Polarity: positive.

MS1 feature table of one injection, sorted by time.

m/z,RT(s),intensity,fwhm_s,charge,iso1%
184.986,880,5.9e1,4,-,-
738.324,880,4.6e1,4,-,-
312.245,880,4.2e1,10,-,-
270.591,880,3.6e1,18,-,-
522.469,880,1.9e1,2,-,-
546.459,880,1.5e1,3,-,-
313.889,880,1.4e1,4,-,-
454.409,880,1.3e1,4,-,-
511.195,880,2.7e1,5,-,-
641.073,880,2.6e1,10,-,-
592.540,880,2.4e1,7,-,-
537.142,880,2.4e1,6,-,-
368.599,880,1.7e1,3,-,-
544.444,880,1.3e1,3,-,-
731.375,881,6.2e1,9,-,-
467.240,881,5.4e1,13,-,-
618.536,881,1.9e1,11,-,-
291.101,881,1.3e1,6,-,-
967.466,881,3.3e1,3,-,-
987.415,881,2.8e1,4,-,-
767.407,881,2.1e1,3,-,-
482.441,881,2.0e1,5,-,-
594.553,881,1.6e1,3,-,-
376.300,881,1.3e1,3,-,-
542.150,882,3.8e1,8,-,-
433.213,882,2.7e1,7,-,-
1023.363,882,2.1e1,3,-,-
947.452,882,2.0e1,4,-,-
607.130,882,1.7e1,7,-,-
544.168,882,1.5e1,6,-,-
643.070,882,1.3e1,5,-,-
413.254,882,1.4e1,5,-,-
512.706,882,1.4e1,5,-,-
478.406,882,1.2e1,8,-,-
606.542,883,2.7e1,4,-,-
564.516,883,2.4e1,4,-,-
480.426,883,2.1e1,5,-,-
678.624,883,1.5e1,5,-,-
621.589,883,1.2e1,5,-,-
503.196,883,1.2e1,4,-,-
639.075,883,3.2e1,6,-,-
537.158,883,2.4e1,4,-,-
502.200,883,1.3e1,6,-,-
245.872,884,2.2e1,4,-,-
562.500,884,2.1e1,3,-,-
622.571,884,2.0e1,5,-,-
632.558,884,2.2e1,3,-,-
538.495,884,2.0e1,12,-,-
576.501,884,1.9e1,5,-,-
579.524,884,1.6e1,11,-,-
592.534,885,2.1e1,5,-,-
686.082,885,1.3e1,4,-,-
540.150,885,5.1e1,5,-,-
145.953,885,2.6e1,4,-,-
536.133,885,1.7e1,5,-,-
554.523,886,2.2e1,6,-,-
687.077,886,2.0e1,5,-,-
552.510,886,1.9e1,2,-,-
486.268,886,1.4e1,5,-,-
682.088,886,1.3e1,6,-,-
582.551,886,3.2e1,7,-,-
520.445,886,2.4e1,6,-,-
726.406,886,1.7e1,4,1,59
521.458,886,1.6e1,4,-,-
536.476,887,3.0e1,4,-,-
354.321,887,3.0e1,4,-,-
110.024,887,1.7e1,8,-,-
767.380,887,1.5e1,4,-,-
633.547,887,1.4e1,12,-,-
284.895,887,3.1e1,3,-,-
506.446,887,2.2e1,7,-,-
241.883,887,1.6e1,5,-,-
1021.371,887,1.2e1,2,-,-
494.438,888,2.6e1,6,-,-
520.453,888,2.3e1,5,-,-
560.483,888,2.2e1,8,-,-
144.983,888,1.5e1,4,-,-
968.466,888,1.3e1,4,-,-
688.617,888,1.3e1,7,-,-
731.386,888,4.8e1,5,-,-
101.075,888,3.4e1,22,-,-
618.553,888,2.1e1,7,-,-
989.439,888,2.0e1,6,-,-
552.519,888,1.9e1,5,-,-
715.131,888,1.6e1,3,-,-
628.515,888,1.3e1,4,-,-
873.437,889,2.9e1,3,-,-
239.234,889,1.7e1,6,-,-
507.446,889,1.7e1,4,-,-
562.487,889,2.5e1,7,-,-
518.433,890,1.7e1,8,-,-
538.179,890,1.5e1,7,-,-
634.574,890,2.9e1,13,-,-
622.576,890,2.3e1,5,-,-
608.569,890,2.1e1,4,-,-
256.904,890,1.7e1,5,-,-
527.199,890,1.5e1,4,-,-
497.449,890,1.3e1,4,-,-
352.162,891,5.8e1,5,-,-
534.462,891,3.3e1,15,-,-
592.525,891,3.0e1,8,-,-
590.507,891,2.6e1,3,-,-
237.214,891,2.6e1,5,-,-
550.506,891,3.0e1,4,-,-
578.512,891,2.7e1,10,-,-
591.502,891,1.7e1,3,-,-
577.486,891,1.3e1,4,-,-
547.457,891,1.2e1,6,-,-
635.588,891,1.1e1,5,-,-
524.478,892,2.7e1,5,-,-
588.507,892,2.3e1,7,-,-
521.451,892,1.8e1,3,-,-
1023.360,892,1.6e1,5,-,-
528.501,892,1.2e1,5,-,-
608.555,892,3.2e1,3,-,-
586.480,892,1.7e1,4,-,-
542.166,893,3.8e1,3,-,-
646.575,893,1.9e1,7,-,-
535.470,893,1.2e1,4,-,-
271.091,893,2.4e1,5,-,-
540.146,893,2.4e1,4,-,-
457.305,893,1.8e1,3,-,-
670.577,893,1.6e1,3,-,-
581.541,893,1.4e1,5,-,-
245.875,894,3.8e1,6,-,-
548.480,894,2.9e1,3,-,-
552.506,894,2.8e1,4,-,-
165.989,894,2.7e1,13,-,-
560.484,894,2.5e1,5,-,-
642.421,894,1.4e1,5,-,-
661.574,894,1.1e1,5,-,-
302.963,895,6.4e1,3,-,-
140.996,895,6.1e1,6,-,-
682.092,895,2.0e1,8,-,-
643.071,895,1.5e1,8,-,-
485.260,896,5.7e1,11,-,-
223.986,896,3.4e1,5,-,-
291.603,896,2.4e1,12,-,-
538.161,896,1.4e1,5,-,-
185.988,896,1.2e1,8,-,-
562.499,896,3.9e1,7,-,-
767.396,896,2.8e1,12,1,43
536.486,896,2.8e1,8,-,-
286.898,896,2.0e1,4,-,-
635.574,896,1.8e1,3,-,-
610.571,897,2.7e1,4,-,-
548.475,897,2.3e1,5,-,-
540.157,897,2.2e1,2,-,-
642.543,897,1.4e1,3,-,-
113.965,897,1.3e1,6,-,-
564.499,897,3.1e1,5,-,-
648.583,897,2.8e1,7,-,-
566.520,897,2.8e1,8,-,-
580.540,898,3.3e1,8,-,-
395.341,898,1.5e1,4,-,-
137.967,898,1.3e1,5,-,-
529.215,898,4.8e1,3,-,-
536.473,898,3.4e1,4,-,-
506.227,898,2.5e1,6,-,-
616.532,898,2.1e1,5,-,-
336.309,899,6.0e1,7,-,-
687.093,899,2.5e1,3,-,-
614.504,899,1.9e1,8,-,-
551.497,899,1.8e1,5,-,-
480.424,899,2.5e1,8,-,-
292.605,899,1.2e1,5,-,-
630.550,900,2.3e1,6,-,-
281.233,900,1.8e1,4,-,-
688.612,900,1.8e1,6,-,-
340.146,900,3.2e1,4,-,-
576.505,900,3.2e1,8,-,-
554.528,900,2.4e1,5,-,-
650.613,900,2.3e1,9,-,-
537.479,900,1.9e1,7,-,-
239.226,900,1.6e1,4,-,-
467.248,901,6.8e1,3,-,-
140.998,901,6.7e1,7,-,-
449.241,901,4.9e1,7,-,-
245.876,901,3.4e1,5,-,-
506.438,901,2.9e1,11,-,-
608.556,901,2.7e1,4,-,-
572.487,901,1.7e1,3,-,-
709.052,901,1.2e1,6,-,-
485.259,901,5.5e1,16,-,-
662.607,901,2.5e1,9,-,-
586.494,901,2.1e1,9,-,-
539.504,901,1.6e1,5,-,-
302.962,902,5.9e1,3,-,-
526.486,902,2.8e1,3,-,-
494.446,902,2.6e1,5,-,-
110.023,902,2.6e1,24,-,-
543.166,902,6.3e1,22,-,-
548.487,902,3.6e1,3,-,-
566.522,902,3.2e1,6,-,-
603.354,902,2.5e1,6,-,-
992.467,902,1.7e1,5,-,-
600.493,902,1.6e1,4,-,-
530.441,902,1.6e1,3,-,-
1013.432,902,1.3e1,3,-,-
536.479,903,4.7e1,5,-,-
